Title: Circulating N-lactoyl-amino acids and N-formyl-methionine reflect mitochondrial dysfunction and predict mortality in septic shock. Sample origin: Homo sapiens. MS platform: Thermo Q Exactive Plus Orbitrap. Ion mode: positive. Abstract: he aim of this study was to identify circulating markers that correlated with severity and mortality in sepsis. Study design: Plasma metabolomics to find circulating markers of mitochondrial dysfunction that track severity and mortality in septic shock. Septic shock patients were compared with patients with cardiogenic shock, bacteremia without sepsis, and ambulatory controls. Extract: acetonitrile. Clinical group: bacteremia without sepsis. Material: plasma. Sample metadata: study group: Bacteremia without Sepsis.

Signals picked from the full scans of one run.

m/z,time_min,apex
289.072,6.34,1.2e5
231.066,6.34,1.2e5
227.064,6.34,1.1e5
86.097,6.34,1.1e5
217.155,6.34,1.1e5
258.110,6.34,1.1e5
229.050,6.34,1.1e5
133.061,6.34,1.0e5
288.087,6.34,1.0e5
72.081,6.34,9.4e4
247.004,6.34,9.4e4
285.070,6.34,9.4e4
93.045,6.34,9.1e4
271.090,6.34,8.4e4
330.098,6.34,7.2e4
82.052,6.34,6.0e4
340.112,6.34,5.7e4
112.087,6.34,5.3e4
392.288,6.34,3.6e4
157.074,6.36,2.2e5
263.124,6.36,1.2e5
86.060,6.36,7.1e4
324.150,6.36,6.9e4
249.119,6.36,6.5e4
372.995,6.36,6.0e4
228.232,6.36,5.0e4
119.086,6.36,4.7e4
138.066,6.36,4.5e4
318.900,6.38,4.9e5
340.882,6.38,4.0e5
296.918,6.38,4.0e5
128.950,6.38,2.4e5
380.875,6.38,1.7e5
430.162,6.38,1.3e5
146.118,6.38,1.2e5
389.048,6.38,6.1e4
146.926,6.38,5.8e4
235.921,6.38,5.0e4
360.127,6.38,4.4e4
236.922,6.38,3.8e4
572.236,6.38,3.7e4
334.137,6.38,3.0e4
402.882,6.40,2.0e5
570.847,6.40,7.6e4
552.810,6.40,5.4e4
530.828,6.40,3.6e4
676.811,6.40,3.4e4
568.842,6.40,3.1e4
559.742,6.40,3.1e4
156.070,6.42,1.3e5
424.864,6.42,1.1e5
486.865,6.42,9.1e4
184.920,6.42,6.7e4
486.839,6.42,5.3e4
261.088,6.42,2.8e4
156.948,6.42,2.6e4
171.169,6.44,9.2e5
162.113,6.44,5.8e5
279.056,6.44,3.9e5
257.062,6.44,2.6e5
392.116,6.44,2.2e5
301.038,6.44,2.2e5
129.139,6.44,2.1e5
359.124,6.44,2.0e5
399.128,6.44,1.9e5
111.075,6.44,1.6e5
279.044,6.44,1.5e5
95.060,6.44,1.2e5
153.159,6.44,9.5e4
395.117,6.44,9.3e4
323.020,6.44,9.3e4
386.124,6.44,7.0e4
291.012,6.44,6.3e4
301.026,6.44,6.2e4
363.013,6.44,6.2e4
532.215,6.44,5.6e4
89.042,6.44,5.2e4
309.986,6.44,4.9e4
236.090,6.44,4.7e4
298.089,6.44,4.4e4
156.086,6.44,4.4e4
127.087,6.44,3.8e4
123.055,6.44,3.7e4
93.022,6.44,3.6e4
206.067,6.44,3.5e4
457.161,6.44,3.3e4
312.994,6.44,3.3e4
459.149,6.44,3.1e4
145.134,6.44,2.8e4
361.020,6.44,2.8e4
205.118,6.46,7.8e5
147.113,6.46,4.4e5
132.077,6.46,2.3e5
371.187,6.46,2.1e5
194.118,6.46,2.1e5
194.033,6.46,2.0e5
124.087,6.46,2.0e5
337.153,6.46,1.7e5
189.087,6.46,1.6e5
125.071,6.46,1.4e5
191.066,6.46,1.3e5
288.004,6.46,9.9e4
188.176,6.46,8.8e4
250.892,6.46,8.6e4
97.040,6.46,7.7e4
329.031,6.46,6.1e4
175.119,6.46,5.6e4
275.072,6.46,4.4e4
151.070,6.46,4.4e4
213.048,6.46,4.2e4
229.130,6.46,4.0e4
524.224,6.46,3.8e4
374.195,6.46,3.7e4
111.092,6.46,3.3e4
253.090,6.46,3.2e4
194.079,6.46,3.0e4
169.080,6.46,3.0e4
239.001,6.46,2.9e4
172.072,6.46,2.7e4
315.118,6.46,2.7e4
356.856,6.46,2.6e4
118.123,6.48,2.4e5
317.056,6.48,2.3e5
111.055,6.48,1.7e5
389.984,6.48,7.1e4
144.065,6.48,3.8e4
129.102,6.48,2.7e4
116.082,6.48,2.6e4
368.002,6.50,1.3e5
145.097,6.50,1.2e5
365.203,6.50,9.2e4
371.223,6.50,4.3e4
342.017,6.50,3.3e4
276.119,6.52,5.9e5
320.035,6.52,1.2e5
298.101,6.52,7.4e4
522.944,6.52,4.6e4
171.076,6.52,3.7e4
281.048,6.52,3.2e4
187.126,6.52,2.5e4
122.081,6.54,7.0e5
284.870,6.54,6.4e5
204.913,6.54,4.9e5
306.852,6.54,4.4e5
382.837,6.54,4.4e5
298.053,6.54,4.1e5
246.924,6.54,3.6e5
75.055,6.54,3.4e5
183.965,6.54,3.0e5
404.819,6.54,2.7e5
104.071,6.54,2.0e5
426.801,6.54,1.8e5
286.916,6.54,1.7e5
144.935,6.54,1.7e5
435.017,6.54,1.6e5
448.783,6.54,1.4e5
346.844,6.54,1.3e5
456.999,6.54,1.3e5
166.916,6.54,1.3e5
180.895,6.54,1.2e5
108.056,6.54,1.2e5
388.855,6.54,1.1e5
413.035,6.54,8.9e4
90.055,6.54,8.1e4
158.913,6.54,7.5e4
478.980,6.54,7.0e4
286.103,6.54,6.8e4
206.122,6.54,6.5e4
500.962,6.54,5.6e4
115.050,6.54,5.4e4
322.826,6.54,3.8e4
311.124,6.54,3.8e4
285.120,6.54,3.5e4
173.092,6.54,3.0e4
620.912,6.54,2.7e4
245.107,6.54,2.5e4
297.108,6.56,2.5e5
135.096,6.56,9.4e4
412.816,6.56,8.5e4
328.927,6.56,8.4e4
363.224,6.56,7.1e4
120.056,6.56,5.0e4
136.062,6.56,4.6e4
199.181,6.56,4.6e4
89.071,6.56,4.4e4
101.035,6.56,4.1e4
250.988,6.56,3.8e4
89.035,6.56,3.7e4
112.051,6.56,3.6e4
496.799,6.56,3.3e4
192.050,6.56,2.9e4
194.103,6.56,2.9e4
126.092,6.56,2.7e4
452.809,6.56,2.7e4
143.118,6.58,3.4e5
270.885,6.58,2.5e5
352.888,6.58,1.1e5
409.154,6.58,9.5e4
99.067,6.58,6.2e4
392.880,6.58,4.9e4
